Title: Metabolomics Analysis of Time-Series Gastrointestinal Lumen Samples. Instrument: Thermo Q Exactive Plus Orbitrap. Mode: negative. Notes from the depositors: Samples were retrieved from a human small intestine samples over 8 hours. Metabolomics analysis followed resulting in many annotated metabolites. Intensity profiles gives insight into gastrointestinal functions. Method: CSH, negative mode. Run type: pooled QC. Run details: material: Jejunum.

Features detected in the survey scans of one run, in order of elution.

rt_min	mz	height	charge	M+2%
4.02	284.9894	1.0e5	-	-
4.03	213.1349	1.6e5	-	-
4.03	344.9293	1.6e5	-	-
4.03	212.0449	1.1e5	-	-
4.04	442.3963	1.5e5	-	-
4.05	304.2093	1.8e5	-	-
4.05	157.0854	1.1e5	-	-
4.05	381.0079	1.1e5	-	-
4.05	575.4299	4.5e5	1	-
4.05	358.9450	1.5e5	-	-
4.05	618.4360	1.1e5	-	-
4.06	491.3576	7.4e5	1	-
4.06	378.2746	2.9e5	-	-
4.06	767.5300	2.2e5	-	-
4.06	386.3415	2.0e5	-	-
4.06	508.3479	1.8e5	-	-
4.06	507.3739	1.8e5	-	-
4.06	276.9420	1.4e5	-	-
4.06	316.1029	1.4e5	-	-
4.06	336.9632	1.3e5	-	-
4.06	450.3135	1.3e5	-	-
4.06	114.9347	1.2e5	-	-
4.07	649.4304	2.0e5	-	-
4.07	220.0189	1.8e5	-	-
4.07	393.2947	1.5e5	-	-
4.07	152.8516	1.5e5	-	-
4.07	394.2617	1.4e5	-	-
4.07	418.9116	1.4e5	-	-
4.07	265.1466	1.1e5	-	-
4.08	212.1339	7.9e5	-	-
4.08	638.4259	6.4e5	1	-
4.08	396.9294	1.8e5	-	-
4.08	159.9741	1.8e5	-	-
4.08	465.3242	1.3e5	-	-
4.08	409.2430	1.2e5	-	-
4.08	334.1057	1.2e5	-	-
4.08	344.1344	1.1e5	-	-
4.08	423.2936	1.2e5	-	-
4.09	407.3129	1.4e5	-	-
4.10	211.2262	2.5e5	-	-
4.10	135.0343	2.4e5	-	-
4.10	690.5063	1.7e5	-	-
4.10	287.9106	1.0e5	-	-
4.11	833.5172	3.1e5	1	-
4.13	351.3258	3.9e5	1	-
4.13	425.3626	2.9e5	1	-
4.13	496.8888	1.0e5	-	-
4.14	212.0958	2.4e5	-	-
4.14	214.0645	1.1e5	-	-
4.17	364.8879	1.2e5	-	-
4.17	139.0054	2.3e5	-	-
4.17	718.5282	1.1e5	-	-
4.18	126.9996	7.4e5	-	-
4.18	268.9002	1.3e5	-	-
4.18	213.1321	1.3e5	-	-
4.18	135.0341	2.2e5	-	-
4.19	742.5378	4.2e5	1	-
4.19	696.5560	2.4e5	-	-
4.19	722.4966	1.6e5	-	-
4.19	373.0090	1.4e5	-	-
4.19	269.2478	1.1e5	-	-
4.19	867.9607	1.0e5	-	-
4.20	213.0218	1.2e5	-	-
4.20	126.9996	7.0e5	-	-
4.22	828.5607	7.5e5	1	-
4.22	212.0480	1.9e5	-	-
4.22	515.4090	1.1e5	-	-
4.22	264.0154	9.8e4	-	-
4.22	469.2100	9.7e4	-	-
4.23	637.4666	3.5e5	1	-
4.23	614.4254	3.0e5	-	-
4.23	508.3478	1.4e5	-	-
4.23	447.2168	1.2e5	-	-
4.23	240.9445	9.6e4	-	-
4.24	496.8883	1.0e5	-	-
4.24	375.3254	7.1e5	1	-
4.24	615.4200	2.4e5	1	-
4.24	743.5408	1.6e5	-	-
4.25	613.4223	5.9e5	-	-
4.25	411.3021	2.0e5	-	-
4.26	822.5399	9.9e4	-	-
4.26	137.0259	1.8e5	-	-
4.28	213.1326	1.6e5	-	-
4.28	116.9269	1.2e5	-	-
4.28	212.1023	1.1e5	-	-
4.29	156.9958	1.1e5	-	-
4.29	426.9320	1.1e5	-	-
4.29	142.0394	1.1e5	-	-
4.30	284.2666	1.7e5	-	-
4.30	370.2422	1.7e5	-	-
4.30	382.9139	1.0e5	-	-
4.30	440.9472	9.8e4	-	-
4.30	481.3289	9.5e5	1	44
4.30	559.4005	6.6e5	1	-
4.30	199.1691	6.0e5	1	-
4.30	439.2819	5.9e5	1	31
4.30	293.1746	5.1e5	1	-
4.30	545.3850	4.6e5	1	-
4.30	501.3778	2.7e5	-	-
4.30	409.3096	2.5e5	-	-
